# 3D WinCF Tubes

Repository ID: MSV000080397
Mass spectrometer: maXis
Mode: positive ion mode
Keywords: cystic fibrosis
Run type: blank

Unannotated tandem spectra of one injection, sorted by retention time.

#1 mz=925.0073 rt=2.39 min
922.009   100%
923.007   29%
922.187   11%
618.988   7%
624.793   7%
859.044   7%
922.758   7%
254.978   6%
790.064   6%
619.874   6%
725.052   5%
857.972   5%
482.844   5%
921.750   5%
789.992   5%
158.999   5%
613.929   5%
795.785   4%
912.551   4%
661.567   4%
604.015   4%
752.706   4%
550.224   4%
726.144   3%
537.457   3%
908.503   3%

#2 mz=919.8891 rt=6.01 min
239.086   100%
418.259   99%
755.391   96%
284.293   91%
597.025   91%
391.956   87%
720.738   85%
300.078   81%
246.021   77%
682.997   77%
698.120   77%
804.472   77%
544.717   75%
781.560   75%
531.900   74%
569.902   74%
717.258   74%
912.401   74%
915.406   74%
339.391   67%
387.873   67%
531.987   67%
604.548   65%
135.005   62%
448.160   62%
620.265   62%
632.729   62%
642.930   61%
804.269   59%
609.862   58%
703.245   58%
796.205   58%
789.963   57%
800.091   57%
127.042   55%
780.099   55%

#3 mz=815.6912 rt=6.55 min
184.073   100%
95.083   15%
541.386   13%
437.115   13%
659.630   13%
129.832   12%
609.902   12%
186.215   11%
277.284   11%
600.698   11%
662.733   11%
551.512   10%
520.754   10%
667.475   10%
644.090   10%
579.078   10%
146.980   9%
645.135   9%
703.889   9%
442.907   9%
595.273   9%
172.980   9%
607.195   9%
184.100   9%
249.152   9%
185.071   9%
363.286   9%
570.723   9%
757.545   9%
126.056   8%
134.997   8%
577.534   8%
633.659   8%
607.739   8%
717.103   8%
718.152   8%

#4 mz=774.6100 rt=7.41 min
184.070   100%
185.077   27%
758.584   16%
442.928   13%
615.354   12%
523.926   12%
221.144   12%
86.098   11%
95.079   10%
362.139   10%
766.545   10%
195.003   10%
332.947   10%
634.651   10%
253.270   10%
611.066   10%
723.565   9%
685.436   9%
269.155   9%
134.019   9%
315.259   9%
603.543   9%
169.189   8%
343.409   8%
487.279   8%
632.554   8%
673.049   8%
771.612   8%
360.043   8%
427.066   8%
580.314   8%
722.539   8%
495.055   8%
694.124   7%
710.518   7%
302.992   7%

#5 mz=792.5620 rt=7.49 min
184.072   100%
605.548   40%
789.607   22%
185.074   20%
606.551   17%
164.001   13%
787.345   13%
265.269   12%
89.060   12%
120.966   12%
97.098   11%
648.623   11%
654.560   11%
85.030   10%
87.095   10%
651.533   10%
201.087   9%
282.275   9%
204.088   9%
264.257   9%
155.008   9%
186.074   9%
714.450   9%
247.245   9%
424.064   9%
463.220   9%
593.126   9%
467.199   8%
788.615   8%
133.070   8%
523.457   8%
660.647   8%
249.255   8%
397.239   8%
603.529   8%
188.051   8%

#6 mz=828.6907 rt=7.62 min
184.073   100%
264.269   28%
551.492   13%
282.283   12%
631.627   11%
687.621   11%
185.072   10%
549.278   10%
233.030   10%
151.064   9%
648.621   9%
340.997   9%
211.204   9%
308.313   9%
474.987   9%
366.138   9%
632.644   9%
367.364   9%
649.693   9%
104.099   8%
810.659   8%
265.246   8%
688.634   8%
93.066   8%
133.082   8%
247.253   8%
766.529   8%
480.719   8%
552.514   8%
649.636   8%
674.055   8%
811.695   8%
441.699   8%
826.538   8%
283.019   7%
630.619   7%

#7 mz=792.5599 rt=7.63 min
184.072   100%
605.553   41%
606.552   16%
185.073   14%
789.626   14%
266.251   10%
204.086   8%
81.082   8%
441.913   7%
117.089   7%
650.280   7%
111.118   7%
186.082   7%
200.158   7%
364.910   7%
560.173   6%
649.529   6%
339.288   6%
413.917   6%
178.118   6%
247.235   6%
727.596   6%
187.076   6%
405.063   6%
704.480   6%
340.292   5%
611.981   5%
732.270   5%
788.529   5%
195.008   5%
341.306   5%
504.355   5%
240.851   5%
352.280   5%
570.804   5%
611.219   5%

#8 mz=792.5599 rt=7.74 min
184.071   100%
605.545   30%
606.555   15%
788.605   13%
605.619   10%
164.005   9%
156.075   7%
789.611   7%
341.309   7%
185.077   7%
603.581   6%
671.648   6%
749.634   6%
54.028   6%
489.287   6%
520.501   6%
652.544   6%
265.249   6%
352.278   6%
605.307   6%
121.096   6%
125.000   6%
184.124   5%
756.584   5%
146.977   5%
782.051   5%
188.056   5%
594.672   5%
605.473   5%
467.256   5%
455.068   5%
543.494   5%
624.581   5%
632.360   5%
233.024   5%
470.993   5%

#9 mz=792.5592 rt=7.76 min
184.071   100%
605.550   27%
606.551   24%
185.074   21%
789.625   19%
784.576   13%
666.483   10%
408.145   9%
164.019   9%
739.387   8%
194.997   8%
735.521   8%
788.612   8%
86.093   8%
603.371   8%
86.971   8%
667.491   8%
607.556   7%
135.004   7%
135.147   7%
447.812   7%
186.069   7%
753.361   7%
186.077   6%
766.276   6%
253.153   6%
322.029   6%
605.639   6%
669.511   6%
754.480   6%
168.182   6%
191.127   6%
267.267   6%
565.143   6%
733.500   6%
78.027   6%

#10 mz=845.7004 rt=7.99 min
184.071   100%
185.074   15%
784.584   12%
625.509   10%
788.538   10%
466.315   9%
235.034   8%
191.067   8%
517.701   8%
167.106   8%
218.068   8%
518.362   8%
579.557   8%
761.792   8%
162.064   8%
414.920   8%
791.536   8%
617.515   8%
379.037   8%
283.007   8%
668.496   7%
807.334   7%
833.576   7%
782.561   7%
843.693   7%
368.908   7%
186.093   7%
341.305   7%
474.939   7%
249.136   6%
826.623   6%
398.818   6%
701.654   6%
782.645   6%
200.057   6%
482.983   6%

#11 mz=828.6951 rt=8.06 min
184.071   100%
264.265   19%
648.628   15%
265.268   11%
632.627   11%
685.430   9%
649.632   9%
825.653   8%
762.506   7%
146.078   6%
262.245   6%
630.614   6%
185.076   6%
782.307   6%
263.969   6%
375.663   6%
211.207   6%
247.242   6%
650.641   6%
810.672   6%
455.764   6%
688.699   6%
811.674   6%
766.612   6%
768.614   6%
631.631   6%
512.320   5%
457.272   5%
749.623   5%
602.908   5%
252.271   5%
810.741   5%
106.127   5%
687.604   5%
282.283   5%
762.693   5%

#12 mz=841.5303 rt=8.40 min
184.071   100%
782.572   37%
204.084   32%
783.561   22%
264.269   18%
723.500   18%
658.594   15%
168.066   14%
572.283   14%
579.510   13%
581.426   13%
185.105   13%
781.599   13%
838.706   13%
185.061   13%
313.279   13%
374.162   12%
578.532   12%
815.522   12%
549.516   12%
644.628   12%
787.848   12%
87.097   11%
441.232   11%
515.258   11%
247.095   11%
354.194   11%
518.494   11%
666.472   11%
121.037   11%
328.303   11%
758.592   11%
839.430   11%
676.577   11%
340.296   10%
423.950   10%

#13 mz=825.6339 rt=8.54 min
184.071   100%
810.678   40%
811.688   34%
648.634   26%
687.638   22%
630.614   22%
823.645   21%
124.087   21%
208.004   18%
822.638   18%
809.646   18%
282.279   17%
756.553   17%
607.592   17%
808.617   16%
314.271   16%
822.434   16%
585.079   15%
255.083   15%
603.576   15%
258.095   14%
575.463   14%
649.687   14%
198.970   14%
631.613   14%
505.360   14%
205.090   14%
685.582   14%
199.175   13%
602.000   13%
162.961   13%
246.099   13%
615.605   13%
164.003   13%
169.155   13%
366.157   13%

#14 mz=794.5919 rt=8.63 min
184.072   100%
605.551   26%
186.078   24%
651.529   21%
606.555   18%
195.000   17%
653.551   16%
131.112   16%
652.543   15%
341.313   14%
782.555   14%
735.532   12%
737.477   12%
122.102   10%
116.029   10%
137.133   10%
140.067   10%
153.089   10%
792.600   9%
149.186   9%
159.109   9%
734.573   9%
747.479   9%
191.174   9%
668.488   9%
352.281   9%
146.975   8%
627.544   8%
597.560   8%
130.160   8%
654.540   8%
792.536   8%
467.237   8%
640.488   8%
629.528   8%
369.344   8%

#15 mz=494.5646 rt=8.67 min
494.567   100%
112.044   15%
480.217   12%
203.144   12%
270.314   10%
376.240   10%
281.190   10%
162.044   10%
307.109   9%
324.251   9%
335.010   9%
257.160   9%
441.210   9%
248.180   8%
491.456   8%
397.378   7%
184.070   6%
325.204   5%
484.491   5%

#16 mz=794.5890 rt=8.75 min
184.073   100%
95.081   32%
185.079   30%
605.545   30%
651.527   28%
738.545   18%
736.565   18%
782.565   17%
652.539   16%
237.169   16%
655.568   16%
528.285   15%
611.479   14%
207.995   14%
606.560   14%
146.984   13%
727.558   13%
399.239   13%
441.232   13%
603.535   13%
734.578   12%
735.512   12%
739.474   12%
131.121   12%
174.140   12%
353.293   12%
607.555   12%
201.163   11%
175.942   11%
268.269   11%
133.100   11%
245.230   11%
652.597   11%
161.902   11%
101.079   11%
265.250   11%

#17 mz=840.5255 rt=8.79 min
184.072   100%
782.568   17%
838.667   15%
577.521   15%
578.525   12%
783.582   10%
756.562   10%
569.594   9%
155.011   8%
654.611   8%
606.603   8%
653.422   8%
753.584   8%
452.409   8%
615.512   7%
388.293   7%
512.194   7%
662.639   7%
576.317   7%
578.581   7%
181.107   7%
580.535   7%
669.511   7%
784.483   7%
723.523   6%
340.292   6%
491.130   6%
575.498   6%
699.492   6%
724.493   6%
700.639   6%
652.528   6%
185.067   6%
656.623   6%
657.713   6%
778.560   6%

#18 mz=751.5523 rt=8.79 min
184.072   100%
361.278   14%
186.069   13%
362.270   11%
266.253   10%
146.975   10%
570.522   10%
694.506   10%
606.553   9%
565.474   9%
63.028   9%
199.150   9%
387.289   8%
189.162   8%
84.043   8%
662.350   8%
571.533   8%
697.471   8%
687.582   7%
151.146   7%
216.103   7%
320.326   7%
723.495   7%
104.109   7%
121.096   7%
168.071   7%
204.075   7%
284.296   7%
306.281   7%
339.281   7%
568.991   7%
141.161   7%
111.114   7%
205.098   7%
213.162   7%
509.395   7%

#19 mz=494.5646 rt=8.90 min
494.566   100%
300.988   14%
492.543   13%
275.698   12%
295.048   10%
275.223   9%
311.241   9%
239.206   9%
263.972   8%
184.073   8%
290.161   8%
490.509   8%
338.926   7%
478.812   7%
491.540   7%
478.525   6%
477.303   6%
349.224   5%
383.318   5%
475.308   4%

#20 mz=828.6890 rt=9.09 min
184.071   100%
264.266   17%
630.618   11%
648.625   7%
810.669   6%
185.073   5%
204.082   5%
631.621   4%
146.979   4%
687.619   4%
282.290   4%
630.731   3%
650.649   3%
168.118   3%
145.044   3%
162.079   3%
773.505   3%
824.642   3%
551.494   3%
151.146   3%
252.269   3%
186.073   3%
209.814   3%
771.483   3%
147.813   3%
123.112   3%
328.310   3%
205.099   2%
198.970   2%
130.074   2%
737.492   2%
98.982   2%
56.008   2%
144.064   2%
184.117   2%
247.239   2%

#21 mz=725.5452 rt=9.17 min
184.073   100%
685.427   32%
339.289   27%
364.291   19%
337.268   18%
362.274   16%
669.450   15%
86.093   14%
185.072   14%
337.295   14%
544.502   14%
166.069   13%
668.489   13%
587.539   12%
542.485   12%
722.687   11%
164.011   11%
218.118   11%
263.236   11%
203.184   11%
686.405   11%
299.250   10%
342.363   10%
359.252   10%
666.482   10%
669.491   10%
415.215   10%
627.594   10%
87.096   10%
583.257   10%
586.584   10%
229.047   9%
574.848   9%
294.348   9%
589.568   9%
146.978   9%

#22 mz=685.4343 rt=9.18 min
685.436   100%
184.068   18%
262.988   17%
142.119   15%
311.251   14%
552.796   14%
109.099   13%
682.577   13%
549.478   12%
118.087   12%
207.995   11%
325.288   11%
543.558   11%
173.131   11%
185.075   11%
270.265   11%
326.281   10%
339.284   10%
547.502   10%
367.329   10%
340.284   10%
499.398   10%
280.907   10%
609.389   9%
127.148   9%
591.515   9%
548.484   9%
508.323   9%
547.457   9%
554.340   8%
617.525   8%
648.649   8%
294.300   8%
348.229   8%
495.284   8%
608.376   8%

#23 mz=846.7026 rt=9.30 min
184.072   100%
185.073   18%
661.624   10%
782.563   10%
846.700   9%
662.635   8%
786.572   7%
168.035   7%
723.485   7%
252.268   6%
761.579   6%
517.314   6%
760.581   6%
86.098   5%
202.036   5%
310.113   5%
70.009   5%
204.089   5%
660.595   5%
648.741   5%
124.999   5%
146.107   5%
589.299   5%
662.601   5%
283.999   5%
495.582   5%
533.806   5%
844.637   5%
469.756   5%
573.501   5%
592.503   5%
844.727   5%
116.129   4%
104.108   4%
321.313   4%
185.974   4%

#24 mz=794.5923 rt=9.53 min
184.071   100%
651.530   38%
652.534   28%
653.543   28%
654.558   18%
185.075   17%
353.292   16%
132.100   14%
606.556   14%
735.537   14%
195.008   13%
607.550   13%
111.113   12%
605.553   12%
104.105   11%
83.081   11%
265.198   10%
218.060   10%
606.638   10%
695.486   10%
589.546   9%
650.530   9%
657.580   9%
660.580   9%
135.089   9%
600.496   9%
119.096   9%
199.135   9%
479.338   9%
655.564   9%
130.085   9%
355.291   9%
239.172   9%
341.290   9%
115.073   9%
166.103   9%

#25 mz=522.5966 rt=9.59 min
522.597   100%
270.317   8%
293.150   6%
184.076   5%
485.697   5%
382.098   5%
506.362   5%
264.273   5%
174.145   5%
502.229   4%
519.835   4%
520.365   4%
309.267   4%
390.411   4%
437.944   4%
256.256   4%
204.217   3%
256.294   3%
519.586   3%
311.291   3%
271.316   3%
425.184   3%
505.540   3%
513.311   3%
516.053   3%
406.052   3%
269.267   3%
458.161   3%
126.103   3%
520.575   3%
506.524   2%
416.197   2%
506.573   2%
508.862   2%

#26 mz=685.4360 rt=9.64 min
685.435   100%
548.469   13%
610.394   13%
385.263   12%
131.115   11%
311.301   11%
614.911   11%
241.101   10%
265.256   10%
133.087   10%
440.226   10%
164.011   9%
247.111   9%
441.011   9%
299.277   9%
530.517   9%
615.429   9%
549.503   8%
317.211   8%
535.474   8%
341.298   8%
364.983   8%
667.605   8%
280.255   8%
252.271   7%
305.249   7%
519.101   7%
682.583   7%
683.654   7%
385.158   7%
497.288   7%
565.947   7%
583.057   7%
647.486   7%
683.731   7%
233.018   7%

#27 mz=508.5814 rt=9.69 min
508.577   100%
102.095   16%
252.193   15%
483.447   13%
249.168   13%
98.980   12%
380.328   12%
239.089   11%
496.352   11%
492.543   11%
341.229   11%
406.786   11%
369.218   10%
333.180   10%
192.138   10%
378.222   10%
446.967   10%
466.191   10%
476.345   10%
451.188   9%
387.158   9%
213.763   9%
258.297   9%
282.312   9%
371.655   9%
334.811   8%
443.176   8%
254.293   7%
442.160   7%
497.380   6%
464.527   6%
236.227   6%
471.226   5%

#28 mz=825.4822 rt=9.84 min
184.070   100%
305.978   38%
825.478   28%
630.618   27%
648.627   21%
264.267   19%
282.289   14%
124.998   10%
104.105   10%
206.059   10%
756.560   9%
384.375   8%
252.263   7%
313.275   6%
707.545   6%
810.759   6%
165.108   6%
266.277   6%
765.511   6%
101.103   6%
185.083   6%
268.996   6%
288.968   6%
288.991   6%
97.094   5%
811.678   5%
303.975   5%
822.636   5%
162.954   5%
164.105   5%
306.976   5%
647.509   5%
667.471   5%
349.355   5%
620.736   5%
629.618   5%

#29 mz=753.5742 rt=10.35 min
184.073   100%
753.570   9%
361.265   7%
176.124   7%
86.091   7%
725.550   6%
593.519   6%
750.734   6%
611.535   6%
131.103   6%
490.013   6%
184.038   6%
739.313   6%
120.964   6%
576.476   6%
695.511   6%
668.561   5%
265.189   5%
750.537   5%
383.257   5%
750.671   5%
183.982   5%
552.531   5%
162.049   5%
386.282   5%
751.536   5%
478.343   5%
617.670   5%
566.529   4%
313.268   4%
407.303   4%
617.503   4%
698.480   4%
570.933   4%
640.982   4%
602.555   4%

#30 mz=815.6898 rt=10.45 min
184.073   100%
264.268   18%
812.518   13%
811.599   10%
445.330   10%
617.584   10%
185.081   9%
634.615   9%
207.994   9%
604.613   9%
241.218   9%
812.606   8%
535.391   8%
590.516   8%
606.542   8%
134.084   8%
104.104   7%
265.273   7%
166.095   7%
644.530   7%
370.375   7%
759.567   7%
130.874   7%
618.602   7%
266.271   7%
813.543   7%
282.284   6%
564.454   6%
760.556   6%
760.599   6%
151.143   6%
813.832   6%
185.996   6%
250.252   6%
449.332   6%
570.506   6%

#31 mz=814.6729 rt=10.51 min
184.071   100%
264.266   15%
616.597   15%
146.979   13%
104.105   11%
810.608   10%
635.613   10%
634.607   9%
208.002   8%
811.602   8%
208.999   8%
753.540   8%
185.075   8%
265.272   8%
604.601   7%
628.529   7%
127.110   6%
629.683   6%
279.234   6%
635.688   6%
627.526   5%
247.235   5%
618.602   5%
337.099   5%
758.569   5%
812.520   5%
617.605   5%
370.376   5%
401.359   5%
742.699   5%
751.573   5%
810.570   5%
184.011   5%
606.554   5%
746.499   5%
776.418   5%

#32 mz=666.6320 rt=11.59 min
264.267   100%
663.638   20%
265.272   18%
523.464   17%
137.130   16%
130.067   15%
212.213   15%
233.014   15%
226.959   14%
236.985   14%
494.545   14%
406.849   14%
253.279   13%
491.376   13%
252.265   13%
663.482   13%
320.305   13%
524.472   13%
220.163   12%
297.254   12%
311.296   12%
664.597   12%
101.067   12%
366.369   12%
369.351   12%
499.940   12%
536.558   12%
158.957   12%
285.252   12%
496.249   12%
553.319   12%
229.200   11%
191.182   11%
566.546   11%
282.316   11%
216.928   10%

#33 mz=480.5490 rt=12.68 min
480.549   100%
226.247   28%
176.067   19%
464.516   16%
254.281   15%
242.277   15%
147.007   15%
83.055   15%
111.120   15%
286.328   15%
346.134   15%
251.121   14%
418.264   14%
163.091   14%
254.046   14%
256.259   13%
258.274   13%
459.413   13%
283.279   13%
311.354   13%
184.076   12%
321.114   12%
378.690   12%
267.291   12%
278.259   12%
397.236   12%
382.922   12%
184.886   11%
256.294   11%
282.314   11%
342.206   10%
478.494   10%
261.145   10%
293.157   10%
437.009   10%
477.943   9%

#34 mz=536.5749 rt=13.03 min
536.573   100%
282.275   34%
264.264   20%
284.295   17%
254.284   14%
168.040   12%
200.146   11%
282.319   11%
285.289   10%
255.286   10%
208.919   10%
297.984   10%
312.852   9%
283.281   9%
189.044   9%
242.275   9%
371.160   9%
534.570   9%
223.952   8%
284.329   8%
379.169   8%
169.098   8%
199.071   8%
311.293   8%
336.850   8%
534.649   8%
188.886   8%
288.072   7%
519.521   7%
176.068   7%
471.078   7%
524.908   7%
104.010   7%
155.963   7%
377.162   7%
325.065   7%
